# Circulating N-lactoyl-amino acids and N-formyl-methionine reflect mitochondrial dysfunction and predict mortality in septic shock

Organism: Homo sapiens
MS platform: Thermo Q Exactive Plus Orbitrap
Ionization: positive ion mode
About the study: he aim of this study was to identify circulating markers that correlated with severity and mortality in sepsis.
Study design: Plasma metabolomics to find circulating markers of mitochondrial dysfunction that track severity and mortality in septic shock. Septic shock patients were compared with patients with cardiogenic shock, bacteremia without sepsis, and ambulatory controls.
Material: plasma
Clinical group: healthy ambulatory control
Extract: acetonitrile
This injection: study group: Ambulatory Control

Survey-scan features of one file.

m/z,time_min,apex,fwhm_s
478.192,5.19,8.6e4,8
269.074,5.19,8.4e4,5
111.020,5.19,8.0e4,7
547.103,5.19,7.5e4,5
81.034,5.19,7.5e4,8
195.121,5.19,6.3e4,17
196.096,5.19,4.9e4,11
519.220,5.21,1.1e6,6
156.077,5.21,5.2e5,18
514.264,5.21,3.9e5,6
281.164,5.21,2.6e5,5
303.196,5.21,2.5e5,5
192.069,5.21,2.4e5,6
281.113,5.21,2.2e5,3
120.081,5.21,2.1e5,18
82.945,5.21,1.8e5,13
390.138,5.21,1.6e5,12
524.134,5.21,1.5e5,3
218.139,5.21,1.4e5,5
165.058,5.21,1.4e5,6
421.151,5.21,1.3e5,8
541.083,5.21,1.2e5,9
180.069,5.21,1.2e5,8
291.118,5.21,1.0e5,6
203.072,5.21,9.4e4,10
209.092,5.21,8.3e4,8
174.957,5.21,7.8e4,8
133.097,5.21,7.5e4,9
76.039,5.21,6.5e4,12
82.065,5.21,5.7e4,7
148.060,5.21,4.8e4,8
199.181,5.21,4.6e4,18
92.037,5.21,4.5e4,13
184.094,5.23,9.6e5,5
80.050,5.23,5.8e5,29
164.092,5.23,3.2e5,7
285.116,5.23,1.9e5,5
128.107,5.23,9.4e4,25
214.118,5.23,7.0e4,9
97.076,5.23,5.5e4,12
263.074,5.25,1.1e6,5
372.136,5.25,7.2e5,4
190.107,5.25,7.0e5,8
321.081,5.25,4.2e5,5
283.140,5.25,3.9e5,5
146.092,5.25,3.2e5,6
208.118,5.25,3.2e5,6
307.026,5.25,2.7e5,6
189.123,5.25,2.5e5,6
202.069,5.25,2.4e5,5
85.040,5.25,2.1e5,113
289.089,5.25,2.1e5,5
147.113,5.25,1.8e5,8
313.046,5.25,1.8e5,6
138.055,5.25,1.6e5,7
208.088,5.25,1.5e5,6
288.087,5.25,1.1e5,7
175.119,5.25,1.1e5,17
254.100,5.25,1.0e5,5
418.156,5.25,9.4e4,10
330.098,5.25,9.4e4,19
289.072,5.25,8.9e4,5
270.095,5.25,8.8e4,5
306.030,5.25,8.0e4,7
267.120,5.25,7.5e4,8
101.071,5.25,6.3e4,11
124.039,5.25,6.0e4,12
200.997,5.25,5.8e4,10
122.027,5.25,4.7e4,8
136.062,5.25,4.4e4,11
127.050,5.27,1.1e6,5
229.088,5.27,8.5e5,5
191.018,5.27,7.4e5,6
245.083,5.27,7.0e5,16
176.092,5.27,5.7e5,8
205.118,5.27,5.7e5,6
413.141,5.27,5.3e5,5
191.103,5.27,3.9e5,6
202.082,5.27,2.5e5,5
81.045,5.27,2.1e5,7
359.046,5.27,2.0e5,6
240.061,5.27,1.9e5,5
318.095,5.27,1.4e5,7
249.085,5.27,1.1e5,15
208.064,5.27,1.1e5,6
194.102,5.27,1.1e5,16
349.151,5.27,1.0e5,5
244.093,5.27,9.9e4,5
202.101,5.27,9.7e4,11
170.092,5.27,8.8e4,20
139.050,5.27,8.3e4,5
110.060,5.27,7.6e4,11
112.050,5.27,7.1e4,14
72.044,5.27,6.8e4,9
161.128,5.27,6.0e4,14
161.038,5.27,5.9e4,5
314.147,5.27,4.9e4,13
214.090,5.27,4.7e4,14
334.140,5.29,5.8e5,5
215.139,5.29,5.4e5,19
285.156,5.29,5.3e5,5
210.062,5.29,4.1e5,5
262.129,5.29,3.0e5,5
110.071,5.29,2.8e5,7
245.161,5.29,2.5e5,6
170.033,5.29,2.1e5,5
188.092,5.29,1.9e5,13
258.109,5.29,1.8e5,5
337.142,5.29,1.8e5,15
257.150,5.29,1.8e5,7
162.104,5.29,1.7e5,6
213.123,5.29,1.6e5,5
221.113,5.29,1.4e5,5
227.139,5.29,1.3e5,7
243.134,5.29,9.6e4,14
172.097,5.29,8.3e4,16
152.009,5.29,8.2e4,5
232.118,5.29,6.9e4,6
208.100,5.29,5.8e4,5
230.140,5.29,5.5e4,7
279.159,5.29,5.0e4,10
159.113,5.29,4.5e4,10
114.092,5.31,9.0e5,12
120.066,5.31,7.3e5,7
337.064,5.31,5.1e5,5
88.076,5.31,4.8e5,12
102.055,5.31,3.3e5,7
227.103,5.31,2.3e5,5
228.098,5.31,1.9e5,6
182.092,5.31,1.3e5,21
212.092,5.31,1.1e5,6
236.149,5.31,8.5e4,5
230.186,5.31,8.0e4,7
76.076,5.31,5.8e4,7
346.222,5.31,4.3e4,5
267.109,5.33,3.2e5,5
173.056,5.33,2.1e5,5
87.046,5.33,5.2e4,7
234.067,5.33,4.9e4,5
138.066,5.33,4.4e4,7
117.066,5.35,6.7e5,5
119.073,5.35,5.2e5,5
93.065,5.35,5.0e5,5
159.077,5.35,3.0e5,5
75.055,5.35,2.3e5,13
131.082,5.35,2.2e5,5
255.108,5.35,1.5e5,5
125.071,5.35,1.4e5,18
272.134,5.35,1.3e5,5
218.081,5.35,7.6e4,5
104.992,5.35,6.6e4,8
175.144,5.35,4.9e4,5
375.098,5.37,2.3e5,7
218.043,5.37,1.5e5,7
273.108,5.37,1.4e5,5
99.067,5.37,5.9e4,6
283.063,5.39,5.7e5,4
78.956,5.39,2.1e5,9
176.128,5.39,1.8e5,7
200.068,5.41,1.0e6,6
244.947,5.41,9.3e5,9
204.042,5.41,7.6e5,5
282.903,5.41,5.1e5,7
198.053,5.41,5.1e5,5
120.966,5.41,4.0e5,9
191.982,5.41,1.6e5,13
378.786,5.41,1.4e5,6
446.135,5.41,1.3e5,5
284.902,5.41,1.2e5,7
382.860,5.41,1.2e5,5
146.118,5.41,9.4e4,5
166.951,5.43,3.3e5,8
267.111,5.43,3.2e5,14
179.982,5.43,2.3e5,5
169.962,5.43,2.2e5,10
232.074,5.43,2.2e5,13
402.098,5.43,8.4e4,6
314.845,5.43,8.4e4,7
193.998,5.43,7.1e4,6
184.074,5.45,8.9e5,5
766.713,5.45,4.8e5,8
84.911,5.45,4.5e5,15
474.784,5.45,3.7e5,7
256.982,5.45,3.7e5,9
220.942,5.45,2.7e5,14
182.058,5.45,2.6e5,7
263.003,5.45,2.2e5,7
158.021,5.45,1.9e5,5
572.760,5.45,1.9e5,7
380.880,5.45,1.6e5,7
514.833,5.45,1.5e5,9
822.779,5.47,1.1e6,6
862.714,5.47,1.1e6,6
180.871,5.47,1.1e6,16
630.823,5.47,1.1e6,6
472.785,5.47,1.0e6,7
434.867,5.47,9.8e5,7
374.809,5.47,9.5e5,15
318.879,5.47,9.5e5,7
122.925,5.47,9.1e5,13
